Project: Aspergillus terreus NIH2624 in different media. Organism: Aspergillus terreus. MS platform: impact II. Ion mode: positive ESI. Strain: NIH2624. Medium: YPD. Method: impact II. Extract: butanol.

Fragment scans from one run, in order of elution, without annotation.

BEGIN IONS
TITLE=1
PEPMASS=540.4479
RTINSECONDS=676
133.080 999
134.083 98
151.090 64
177.107 841
178.110 64
194.110 76
195.118 96
210.106 173
220.127 69
221.133 135
239.145 185
247.240 48
256.261 830
257.263 202
261.218 57
263.233 46
264.266 69
280.260 110
282.277 472
283.172 231
283.261 133
283.279 122
284.293 49
311.292 61
327.200 814
328.203 125
468.275 51
537.579 53
END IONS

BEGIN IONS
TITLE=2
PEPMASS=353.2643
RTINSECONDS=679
147.112 144
151.092 162
169.116 165
180.094 182
194.110 999
206.110 378
210.107 228
220.128 233
222.106 530
225.075 168
234.105 196
236.122 764
240.098 313
244.057 362
248.122 737
250.136 185
268.094 403
275.198 193
276.155 253
293.208 261
300.123 153
304.186 177
310.168 563
310.309 189
311.167 154
314.277 142
328.181 179
350.229 323
END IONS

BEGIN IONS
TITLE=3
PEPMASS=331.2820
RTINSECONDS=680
121.096 235
133.096 182
135.110 293
139.107 152
149.090 146
149.128 154
153.122 266
155.101 246
163.107 176
163.143 164
165.122 311
167.137 135
170.007 161
170.113 177
170.148 138
179.138 388
193.155 193
195.133 159
206.111 349
220.126 999
239.233 246
240.265 305
247.237 162
257.245 189
275.198 143
277.214 176
282.276 354
327.379 135
END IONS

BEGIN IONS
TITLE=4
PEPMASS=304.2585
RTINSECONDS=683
117.085 132
133.096 97
145.096 102
147.075 118
151.105 126
155.102 127
158.006 136
158.988 153
159.110 115
161.090 133
165.084 143
170.006 92
172.021 101
177.122 92
203.079 90
203.136 100
212.233 999
213.236 245
220.127 146
233.150 106
263.083 207
263.198 124
268.260 182
284.253 134
288.231 125
291.194 183
302.268 161
304.260 122
END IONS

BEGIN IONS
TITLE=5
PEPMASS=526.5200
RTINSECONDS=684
270.277 832
271.280 139
283.261 744
284.264 141
288.287 42
526.520 999
END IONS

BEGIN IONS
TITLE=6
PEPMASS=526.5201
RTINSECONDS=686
133.080 27
270.277 846
271.280 129
283.261 754
284.264 133
288.287 41
506.531 34
526.520 999
END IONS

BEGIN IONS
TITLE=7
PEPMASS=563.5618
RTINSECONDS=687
149.127 31
163.143 33
247.239 275
248.242 49
265.250 300
266.253 52
282.277 999
283.280 208
284.291 60
END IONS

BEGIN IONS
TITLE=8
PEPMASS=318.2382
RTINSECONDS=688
123.113 89
133.095 173
133.923 94
135.110 106
142.117 68
147.076 58
147.112 152
155.101 87
163.143 68
175.144 77
183.134 69
183.996 58
191.176 69
201.160 69
215.860 94
219.169 291
220.173 58
226.213 67
244.046 152
245.044 79
255.229 999
256.232 99
256.261 504
257.265 127
261.215 94
316.204 58
316.257 72
318.239 577
END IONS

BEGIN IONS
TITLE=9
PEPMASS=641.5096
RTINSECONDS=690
142.117 83
152.101 113
155.101 302
167.102 93
168.134 87
170.112 240
172.128 208
194.110 162
206.111 95
220.127 286
243.206 85
245.223 349
246.226 103
261.218 125
263.234 587
264.237 90
277.214 99
279.229 189
280.261 605
281.264 132
283.261 263
302.243 122
311.292 176
318.238 999
319.242 146
332.218 114
334.234 125
350.228 144
END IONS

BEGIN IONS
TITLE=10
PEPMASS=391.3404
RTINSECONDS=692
114.085 232
133.080 306
147.112 233
149.017 575
151.090 352
154.118 258
156.133 367
158.148 999
163.142 171
167.989 226
172.001 307
183.997 222
184.021 235
195.117 542
208.128 174
227.196 228
245.221 302
256.259 377
295.272 192
296.329 217
302.245 225
330.199 185
346.195 200
348.216 206
352.391 276
389.249 632
389.299 193
389.396 229
END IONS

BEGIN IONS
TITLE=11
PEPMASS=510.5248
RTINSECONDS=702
226.249 999
227.252 156
239.233 34
244.260 305
245.263 49
254.281 649
255.284 122
256.260 58
268.297 542
269.300 220
272.292 193
273.296 36
283.260 332
284.264 59
311.292 493
312.295 105
506.530 394
507.533 390
508.544 263
510.525 568
END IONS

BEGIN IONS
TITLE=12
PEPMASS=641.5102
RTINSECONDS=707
141.086 121
142.117 102
155.102 234
158.112 121
170.113 235
172.128 154
206.110 104
220.127 248
245.223 501
261.219 128
263.234 698
264.239 122
277.213 189
279.229 259
280.261 710
281.264 182
283.261 440
284.264 97
294.240 114
296.257 123
302.243 129
311.293 273
318.238 999
319.242 164
332.218 125
334.233 114
350.229 142
638.609 100
END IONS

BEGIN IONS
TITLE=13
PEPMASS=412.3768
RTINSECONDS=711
156.133 999
157.136 108
172.164 76
174.144 100
184.022 31
214.176 131
270.240 136
410.435 38
END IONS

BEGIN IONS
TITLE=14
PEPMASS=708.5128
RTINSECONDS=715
291.228 36
311.293 31
318.238 36
364.244 33
366.260 94
495.266 377
496.270 96
551.330 915
552.333 347
553.336 57
607.392 999
608.396 435
609.398 96
663.455 424
664.459 196
665.463 43
END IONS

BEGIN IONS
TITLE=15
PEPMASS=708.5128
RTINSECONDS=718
291.229 38
311.292 62
366.260 59
495.267 342
496.270 113
551.329 999
552.333 365
553.336 71
607.392 986
608.395 454
609.399 103
663.455 385
664.458 195
665.463 36
END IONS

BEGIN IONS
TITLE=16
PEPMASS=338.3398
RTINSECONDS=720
121.095 623
133.095 234
135.112 483
137.090 262
147.110 206
149.090 237
149.127 334
154.117 517
155.991 216
159.111 268
167.138 214
169.117 261
170.006 298
173.127 205
177.158 263
179.140 248
206.111 479
220.127 999
221.129 290
240.229 254
243.206 207
256.260 239
261.218 314
278.245 534
280.262 203
295.272 450
307.200 293
336.248 517
END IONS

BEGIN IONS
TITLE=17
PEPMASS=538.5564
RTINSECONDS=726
254.281 999
255.284 177
272.292 276
273.295 52
282.277 37
283.261 58
296.329 38
311.292 462
312.296 112
534.562 56
535.565 49
536.575 32
538.557 485
END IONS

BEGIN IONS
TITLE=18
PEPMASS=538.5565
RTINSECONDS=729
254.281 999
255.284 181
272.292 272
273.295 52
283.260 43
296.328 35
311.292 465
312.296 100
534.562 42
535.565 38
538.557 436
END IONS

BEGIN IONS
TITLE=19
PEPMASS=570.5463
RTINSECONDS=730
283.260 999
284.264 180
284.292 32
311.292 608
312.296 136
341.303 33
433.246 30
570.547 118
END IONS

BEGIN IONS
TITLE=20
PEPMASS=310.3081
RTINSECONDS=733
114.086 190
121.096 536
123.111 191
125.090 239
128.101 187
133.095 195
135.111 673
139.106 233
142.117 142
145.095 143
149.091 174
149.127 565
153.122 177
156.132 137
163.106 132
163.143 336
165.121 127
167.137 133
177.158 168
226.248 180
247.202 709
268.297 999
269.302 241
270.276 205
275.199 150
292.298 176
293.281 206
310.308 228
END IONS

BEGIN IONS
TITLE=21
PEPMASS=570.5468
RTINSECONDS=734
283.261 999
284.264 183
311.292 586
312.296 136
570.547 126
END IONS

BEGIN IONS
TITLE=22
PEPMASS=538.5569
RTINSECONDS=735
254.281 999
255.284 190
272.292 274
273.295 50
282.277 77
283.261 46
296.328 93
297.332 38
311.292 455
312.296 100
534.561 126
535.325 47
535.565 117
536.574 68
538.556 436
END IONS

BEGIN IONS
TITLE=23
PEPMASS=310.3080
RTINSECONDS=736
119.080 177
121.095 564
123.111 168
125.090 240
133.095 190
135.111 734
137.090 149
145.095 193
149.091 260
149.127 475
153.122 238
163.106 178
163.143 369
165.122 274
169.117 305
179.139 313
181.154 150
233.221 162
247.202 999
248.205 249
256.261 185
268.297 818
269.300 153
270.277 425
275.198 191
292.297 169
293.209 152
310.307 196
END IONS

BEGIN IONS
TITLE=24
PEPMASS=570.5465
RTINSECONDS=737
283.260 999
284.264 187
284.291 33
311.292 603
312.296 129
570.546 125
END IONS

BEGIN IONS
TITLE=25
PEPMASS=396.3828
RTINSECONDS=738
138.122 35
156.133 390
157.136 46
158.148 999
159.152 86
256.260 614
257.263 100
311.293 79
393.209 47
394.367 35
396.383 303
END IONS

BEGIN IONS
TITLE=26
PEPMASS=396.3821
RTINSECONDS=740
156.133 324
157.137 33
158.148 999
159.152 111
228.228 31
256.260 646
257.263 105
311.292 49
393.208 37
396.383 265
END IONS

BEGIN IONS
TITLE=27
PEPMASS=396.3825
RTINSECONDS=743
156.133 87
158.149 999
159.152 99
256.260 428
257.264 66
396.383 294
END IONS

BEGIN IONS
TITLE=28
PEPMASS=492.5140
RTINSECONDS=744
210.106 31
239.234 52
242.244 31
242.281 60
254.281 777
255.284 153
256.260 86
268.297 417
269.301 90
478.498 36
492.515 999
END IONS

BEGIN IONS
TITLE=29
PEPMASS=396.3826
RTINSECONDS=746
156.133 58
158.149 999
159.152 103
256.260 350
257.264 58
396.383 291
END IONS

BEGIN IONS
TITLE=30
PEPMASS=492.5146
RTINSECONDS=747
225.217 30
239.233 47
242.245 25
242.281 42
254.281 757
255.284 132
256.260 78
268.297 360
269.300 72
283.172 23
478.499 36
492.514 999
END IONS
